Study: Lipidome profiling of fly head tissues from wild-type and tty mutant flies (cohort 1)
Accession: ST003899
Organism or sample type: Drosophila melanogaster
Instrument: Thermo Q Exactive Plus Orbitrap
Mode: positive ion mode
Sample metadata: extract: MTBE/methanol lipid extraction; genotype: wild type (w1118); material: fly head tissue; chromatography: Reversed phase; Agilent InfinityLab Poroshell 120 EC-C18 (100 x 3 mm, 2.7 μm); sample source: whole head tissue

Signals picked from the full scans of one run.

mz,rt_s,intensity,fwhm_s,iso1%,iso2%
502.447,757,1.2e6,10,34,5
457.389,757,1.0e6,9,27,-
433.331,757,6.3e5,16,33,-
479.371,757,6.3e5,11,29,-
439.378,759,2.7e6,10,32,-
789.537,759,9.5e5,15,-,-
787.531,760,1.8e7,17,-,-
808.509,760,1.6e6,17,-,-
818.554,760,6.1e5,11,-,-
806.554,761,2.8e6,15,-,-
837.549,761,1.9e6,11,52,16
672.541,761,8.2e5,10,49,12
854.575,762,3.4e6,11,50,13
686.475,762,2.8e6,11,-,-
636.460,762,1.6e6,10,36,-
774.527,762,9.6e5,13,-,-
704.522,762,5.1e7,10,43,10
736.491,762,1.2e7,10,46,12
726.504,762,1.1e6,9,43,-
398.342,762,6.2e5,10,-,-
807.557,763,1.3e6,16,29,5
754.538,763,1.8e7,10,47,12
690.552,763,5.8e5,11,44,-
577.519,765,4.2e6,13,-,-
373.367,765,4.0e6,10,25,4
390.394,765,3.3e6,9,25,-
340.357,765,2.7e6,9,25,4
692.523,765,1.5e6,14,-,-
687.479,765,1.2e6,10,-,-
578.522,766,1.7e6,13,-,-
762.528,767,8.6e6,12,45,10
766.559,767,2.7e6,10,46,12
832.570,767,1.1e6,18,-,-
764.507,767,1.6e6,15,47,16
743.541,767,8.1e5,13,22,-
702.552,768,9.1e5,10,46,-
749.533,768,7.2e5,10,44,-
663.479,768,6.2e6,11,-,-
713.495,768,3.7e6,11,-,-
635.512,768,1.9e6,11,35,8
